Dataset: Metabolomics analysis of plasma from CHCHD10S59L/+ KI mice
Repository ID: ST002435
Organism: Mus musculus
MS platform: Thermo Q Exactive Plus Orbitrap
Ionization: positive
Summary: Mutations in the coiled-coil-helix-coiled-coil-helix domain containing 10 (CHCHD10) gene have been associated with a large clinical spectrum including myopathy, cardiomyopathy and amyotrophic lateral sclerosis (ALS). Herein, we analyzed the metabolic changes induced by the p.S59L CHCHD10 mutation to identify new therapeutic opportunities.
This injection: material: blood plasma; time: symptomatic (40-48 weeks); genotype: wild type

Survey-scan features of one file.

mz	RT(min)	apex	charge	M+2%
106.087	8.12	1.9e6	-	-
104.136	8.12	1.2e6	-	-
734.499	8.12	7.5e5	1	-
114.092	8.12	5.1e5	-	-
678.435	8.12	3.5e5	1	-
120.102	8.13	3.7e5	-	-
143.118	8.14	6.6e5	-	-
126.092	8.14	6.2e5	-	-
280.140	8.14	4.2e5	-	-
686.441	8.15	1.3e6	1	-
718.468	8.15	8.2e5	1	-
307.202	8.16	6.5e5	1	-
329.184	8.16	3.1e5	-	-
674.442	8.17	1.9e6	1	-
664.421	8.17	6.5e5	1	-
86.061	8.17	6.5e5	-	-
666.435	8.17	4.6e5	1	-
700.397	8.17	4.1e5	-	-
525.191	8.17	4.1e5	-	-
688.397	8.18	2.0e6	-	-
684.424	8.18	5.3e5	1	-
758.463	8.18	3.4e5	1	-
702.412	8.18	3.1e5	-	-
652.447	8.19	2.4e6	1	2
689.401	8.19	7.9e5	1	-
262.129	8.19	4.7e5	-	-
732.483	8.19	3.3e5	1	-
94.066	8.20	7.8e5	1	-
186.088	8.21	1.1e6	-	-
104.071	8.21	5.1e5	-	-
692.452	8.22	8.4e5	-	-
86.061	8.22	6.9e5	-	-
104.071	8.23	5.1e5	-	-
693.456	8.23	3.4e5	-	-
678.473	8.24	7.3e5	1	9
100.076	8.25	5.1e5	-	-
648.426	8.27	8.6e5	1	-
680.452	8.27	8.6e5	1	10
594.415	8.27	5.4e5	1	-
702.436	8.27	3.2e5	1	-
676.457	8.28	6.3e5	-	-
61.041	8.28	4.8e5	-	-
688.457	8.29	1.8e6	1	12
470.300	8.29	8.8e5	1	5
448.318	8.29	8.1e5	1	-
746.463	8.29	7.7e5	1	-
146.118	8.29	3.1e5	-	-
636.389	8.31	9.4e5	1	-
706.468	8.32	2.0e6	1	10
650.405	8.32	7.6e5	1	-
660.426	8.33	1.1e6	1	-
728.450	8.33	3.2e5	1	-
704.392	8.34	4.6e5	1	16
74.097	8.35	2.3e6	-	-
187.108	8.36	3.2e5	1	-
61.041	8.36	4.4e5	-	-
688.420	8.37	1.3e6	1	-
678.436	8.37	5.0e5	1	-
833.654	8.37	4.8e5	1	-
835.669	8.37	4.6e5	1	-
690.437	8.37	1.7e6	1	-
712.420	8.37	3.1e5	-	-
684.366	8.37	3.1e5	1	-
184.074	8.38	9.4e5	-	-
676.421	8.38	3.9e5	-	-
668.392	8.38	3.6e5	1	-
704.452	8.39	1.6e6	-	-
799.672	8.39	8.5e5	-	-
686.442	8.39	6.8e5	-	-
678.473	8.39	6.2e5	1	-
659.412	8.39	5.4e5	-	-
744.448	8.39	4.2e5	-	-
684.411	8.39	3.8e5	1	-
730.432	8.39	3.5e5	-	-
760.479	8.39	3.5e5	1	17
658.408	8.40	1.5e6	-	-
674.382	8.40	9.2e5	1	14
800.675	8.40	4.6e5	-	-
705.456	8.40	6.6e5	-	-
74.061	8.40	5.3e5	-	-
650.441	8.42	1.2e6	1	9
809.656	8.42	9.1e5	1	-
158.093	8.42	2.9e5	-	-
61.041	8.42	4.6e5	-	-
83.061	8.43	2.1e6	-	-
674.441	8.43	1.0e6	1	-
787.667	8.44	7.4e5	1	-
61.041	8.44	4.5e5	-	-
86.061	8.44	6.3e5	-	-
120.102	8.44	3.6e5	-	-
786.660	8.47	2.0e6	-	-
823.612	8.47	3.4e5	1	-
151.116	8.48	4.7e5	-	-
783.641	8.48	2.4e6	1	-
674.405	8.48	9.5e5	1	-
702.437	8.48	8.2e5	1	-
692.452	8.48	5.2e5	1	-
807.638	8.48	5.0e5	1	-
61.041	8.48	4.5e5	-	-
690.377	8.48	4.0e5	1	-
718.432	8.48	1.6e6	1	-
566.383	8.48	1.4e6	1	-
164.030	8.48	8.7e5	-	-
827.667	8.48	4.6e5	1	21
682.408	8.49	9.6e5	1	-
180.004	8.49	5.8e5	-	-
698.381	8.49	7.5e5	1	11
112.076	8.50	5.5e5	-	-
662.405	8.51	1.7e6	1	-
672.426	8.51	5.6e5	1	-
70.066	8.51	4.0e5	-	-
716.452	8.51	3.1e5	1	-
121.069	8.52	3.8e5	1	-
670.408	8.52	3.4e5	1	-
86.061	8.52	6.1e5	-	-
654.376	8.53	4.1e5	1	-
670.349	8.53	3.7e5	1	-
648.426	8.53	2.1e6	1	-
114.092	8.54	5.1e5	-	-
86.061	8.55	5.7e5	-	-
120.102	8.55	3.6e5	-	-
757.625	8.56	4.9e5	-	-
704.416	8.57	1.2e6	1	-
645.401	8.58	9.2e5	-	-
624.420	8.58	3.6e5	-	-
144.102	8.58	3.4e5	-	-
714.377	8.58	6.6e5	1	16
648.389	8.59	1.1e6	1	-
61.041	8.59	4.8e5	-	-
705.593	8.59	3.8e5	1	12
698.403	8.60	7.7e5	1	-
732.447	8.60	7.1e5	1	-
808.573	8.60	5.3e5	1	-
638.405	8.62	9.9e5	1	18
120.102	8.62	3.6e5	-	-
61.041	8.62	4.7e5	-	-
661.395	8.62	4.1e5	-	-
684.365	8.64	3.9e5	1	12
644.392	8.64	3.4e5	-	-
668.392	8.65	6.3e5	1	-
636.425	8.65	4.8e5	1	-
589.434	8.66	1.2e6	-	-
660.389	8.66	4.3e5	-	-
86.061	8.66	5.9e5	-	-
634.410	8.67	1.7e6	1	-
611.416	8.67	9.5e5	1	8
731.609	8.67	6.2e5	1	12
690.906	8.67	4.0e5	2	-
718.432	8.67	4.9e5	1	-
590.438	8.67	4.6e5	-	-
678.433	8.68	6.6e5	1	-
729.593	8.69	9.3e5	1	-
624.389	8.69	1.3e6	1	8
84.082	8.69	1.1e6	1	-
758.573	8.72	3.7e5	1	-
650.441	8.74	6.1e5	1	8
649.429	8.74	3.0e5	-	-
648.425	8.75	6.6e5	-	-
61.041	8.75	4.9e5	-	-
632.394	8.75	7.3e5	1	-
127.051	8.75	3.8e5	-	-
642.376	8.75	3.7e5	-	-
634.374	8.76	4.0e5	1	-
307.164	8.76	3.6e5	1	-
552.367	8.77	1.1e6	1	-
285.182	8.77	8.1e5	1	-
90.056	8.79	3.6e5	-	-
61.041	8.79	4.7e5	-	-
741.533	8.80	1.9e6	1	15
725.559	8.81	2.4e6	1	10
184.074	8.81	1.7e6	1	-
118.062	8.81	6.3e5	-	-
61.041	8.81	5.0e5	-	-
676.361	8.81	4.3e5	1	12
98.985	8.81	4.1e5	-	-
494.326	8.81	3.4e5	1	-
660.388	8.82	5.2e5	1	-
125.000	8.82	4.0e5	-	-
610.374	8.83	1.1e6	1	7
724.547	8.83	5.7e5	-	-
739.518	8.83	8.7e5	1	-
61.041	8.83	4.6e5	-	-
723.544	8.84	1.2e6	-	-
666.472	8.85	1.1e6	1	-
118.062	8.85	1.0e6	1	-
720.446	8.85	3.0e5	1	-
215.114	8.86	1.1e6	1	-
644.392	8.86	1.0e6	1	-
660.366	8.86	8.5e5	1	12
61.041	8.86	4.8e5	-	-
630.378	8.86	3.0e5	1	-
689.562	8.87	1.8e6	1	-
831.590	8.87	3.7e5	-	-
608.394	8.88	1.3e6	-	-
628.361	8.88	1.1e6	1	-
644.335	8.88	7.6e5	1	-
636.389	8.89	1.7e6	-	-
160.035	8.91	6.7e5	-	-
637.393	8.91	5.9e5	-	-
690.907	8.92	6.5e5	2	-
624.389	8.92	5.4e5	1	-
701.897	8.92	3.5e5	1	-
606.450	8.92	3.1e5	1	-
650.441	8.92	4.9e5	1	-
702.399	8.93	3.9e5	1	-
413.139	8.93	7.1e5	-	-
61.041	8.93	5.2e5	-	-
117.068	8.93	4.9e5	-	-
71.069	8.94	1.1e6	-	-
675.546	8.94	1.1e6	1	13
680.416	8.94	5.2e5	1	-
622.374	8.94	5.0e5	1	-
664.456	8.94	4.3e5	1	-
356.111	8.94	1.0e6	1	12
650.405	8.95	1.0e6	1	-
658.410	8.95	8.1e5	1	13
638.276	8.95	5.5e5	-	-
299.172	8.95	4.4e5	1	-
74.097	8.95	9.3e5	-	-
330.203	8.95	4.5e5	1	-
117.068	8.96	3.4e5	-	-
475.139	8.97	6.1e5	1	-
302.208	8.97	8.1e5	-	-
666.436	8.97	3.6e5	-	-
416.112	8.97	3.6e5	1	32
186.113	8.98	9.9e5	1	-
580.436	8.98	4.7e5	1	-
524.336	8.98	4.2e5	1	-
142.948	8.99	4.3e5	-	-
60.045	9.00	8.9e5	-	-
88.040	9.00	6.3e5	-	-
609.402	9.00	5.1e5	-	-
131.082	9.00	4.9e5	-	-
235.093	9.01	7.9e5	-	-
666.400	9.01	4.5e5	1	8
632.356	9.01	3.3e5	1	-
693.419	9.02	4.3e5	-	-
61.041	9.03	4.8e5	-	-
261.145	9.03	1.0e6	1	-
173.093	9.03	1.5e6	1	-
112.076	9.04	5.6e5	-	-
692.416	9.04	1.1e6	-	-
706.432	9.04	6.2e5	1	-
606.415	9.04	4.0e5	1	-
88.076	9.05	2.1e6	-	-
803.558	9.05	1.7e6	1	-
618.379	9.05	4.9e5	1	-
155.082	9.05	4.3e5	1	-
339.167	9.05	3.7e5	-	-
748.443	9.05	3.1e5	-	-
648.389	9.06	4.1e5	-	-
344.219	9.06	1.7e6	1	-
664.421	9.06	5.6e5	-	-
497.160	9.06	4.5e5	1	-
114.092	9.07	5.0e5	-	-
413.139	9.07	6.1e5	-	-
616.360	9.07	4.0e5	1	-
632.335	9.07	2.9e5	1	-
578.420	9.09	5.9e5	-	-
733.551	9.09	3.2e5	1	-
86.061	9.12	1.2e6	-	-
142.948	9.13	3.5e5	-	-
114.056	9.13	3.4e5	-	-
622.410	9.13	7.6e5	1	7
166.087	9.14	1.3e6	1	-
623.377	9.14	4.7e5	-	-
575.418	9.15	2.4e6	1	7
622.373	9.15	1.4e6	-	-
331.224	9.15	3.6e5	-	-
216.098	9.16	3.0e5	-	-
325.249	9.16	3.2e5	-	-
111.056	9.16	3.0e5	-	-
758.573	9.17	5.0e5	1	-
592.363	9.17	3.6e5	1	-
453.345	9.18	3.8e5	1	-
703.541	9.18	6.8e5	1	12
580.399	9.18	5.1e5	1	-
634.374	9.18	3.7e5	1	-
636.425	9.19	3.6e5	1	-
61.041	9.20	5.3e5	-	-
295.130	9.20	6.1e5	1	-
789.542	9.20	3.2e5	1	-
74.097	9.22	1.1e6	-	-
148.134	9.22	1.0e6	1	-
594.451	9.22	5.5e5	1	-
290.161	9.22	4.9e5	1	-
511.176	9.22	1.4e6	-	-
497.160	9.22	7.1e5	1	-
680.416	9.24	4.2e5	1	11
512.179	9.24	3.8e5	-	-
580.363	9.24	3.3e5	1	-
84.082	9.24	3.0e5	-	-
618.340	9.25	4.8e5	1	-
694.432	9.25	4.3e5	-	-
634.314	9.25	3.4e5	1	-
508.378	9.26	7.0e5	1	8
144.102	9.28	2.5e6	1	-
98.097	9.28	3.4e5	-	-
70.066	9.29	5.4e5	-	-
204.044	9.29	1.0e6	-	-
590.323	9.29	4.8e5	-	-
132.139	9.29	3.4e5	-	-
86.061	9.30	5.8e5	-	-
606.297	9.30	5.2e5	-	-
112.076	9.30	4.9e5	-	-
344.230	9.32	1.6e6	1	-
130.050	9.32	9.1e5	-	-
259.166	9.32	6.5e5	1	-
604.435	9.32	3.1e5	1	-
102.056	9.32	4.9e5	-	-
84.045	9.33	5.0e5	-	-
624.425	9.33	7.9e5	1	7
86.061	9.33	5.8e5	-	-
61.041	9.33	5.5e5	-	-
434.303	9.33	5.4e5	1	-
678.400	9.33	3.6e5	-	-
775.526	9.33	3.2e5	1	-
748.478	9.33	3.1e5	1	-
566.323	9.34	8.3e5	-	-
582.297	9.34	8.6e5	-	-
166.087	9.34	6.7e5	-	-
548.373	9.36	1.7e6	1	6
506.361	9.36	9.1e5	1	-
114.092	9.36	5.5e5	1	-
536.373	9.36	3.8e5	1	-
61.041	9.36	5.7e5	-	-
122.097	9.37	1.7e6	-	-
98.985	9.37	7.5e5	-	-
124.087	9.37	3.9e5	-	-
90.056	9.37	4.3e5	-	-
584.314	9.37	2.9e5	-	-
151.116	9.38	4.2e5	-	-
125.000	9.38	8.9e5	-	-
76.040	9.38	7.9e5	-	-
602.349	9.38	3.0e5	1	-
608.394	9.39	1.6e6	1	-
566.419	9.39	8.5e5	-	-
632.394	9.39	5.8e5	1	-
666.400	9.40	9.0e5	1	-
600.402	9.40	4.6e5	1	-
616.376	9.40	3.7e5	-	-
330.203	9.40	3.5e5	-	-
132.102	9.41	1.1e6	-	-
567.423	9.41	3.0e5	-	-
652.384	9.42	1.4e6	1	-
74.097	9.42	8.7e5	-	-
618.378	9.42	9.4e5	1	11
638.276	9.43	2.0e6	1	-
83.061	9.43	1.5e6	-	-
152.071	9.43	3.8e5	-	-
70.066	9.44	4.3e5	-	-
504.345	9.44	3.6e5	-	-
596.373	9.45	3.2e5	-	-
498.163	9.45	6.2e5	-	-
525.364	9.45	3.2e5	-	-
247.129	9.46	3.8e5	-	-
102.092	9.46	3.8e5	-	-
576.405	9.47	3.7e5	-	-
85.029	9.48	1.9e6	-	-
720.447	9.48	7.0e5	1	-
74.097	9.48	9.7e5	-	-
86.061	9.48	6.0e5	-	-
590.360	9.49	1.7e6	1	10
574.386	9.49	1.7e6	1	-
596.394	9.49	4.2e5	1	-
150.128	9.49	3.0e5	-	-
145.050	9.49	1.9e6	-	-
70.066	9.49	5.4e5	-	-
144.066	9.50	1.3e6	-	-
144.102	9.50	1.0e6	1	-
570.357	9.50	2.5e6	1	-
61.041	9.50	7.6e5	-	-
100.113	9.50	2.9e5	-	-
316.188	9.50	5.9e5	1	-
131.090	9.50	5.1e5	-	-
308.092	9.50	3.0e5	-	-
145.050	9.51	1.9e6	1	-
407.240	9.51	5.3e5	-	-
58.066	9.51	1.0e6	-	-
59.074	9.51	4.2e5	-	-
83.061	9.52	1.4e6	-	-
173.092	9.52	3.6e5	-	-
497.160	9.52	2.4e6	-	-
284.198	9.52	3.0e5	-	-
133.061	9.53	2.2e6	1	-
203.114	9.53	1.6e6	-	-
223.052	9.53	6.2e5	1	-
61.041	9.53	5.7e5	-	-
176.129	9.53	5.1e5	-	-
141.010	9.53	4.8e5	-	-
502.329	9.53	4.4e5	1	-
122.097	9.53	2.0e6	-	-
132.102	9.53	1.3e6	-	-
86.061	9.53	7.0e5	-	-
592.471	9.53	4.6e5	1	-
652.384	9.53	4.2e5	-	-
87.056	9.54	4.1e5	-	-
508.341	9.54	1.5e6	1	-
83.061	9.54	1.2e6	-	-
723.458	9.54	4.6e5	-	-
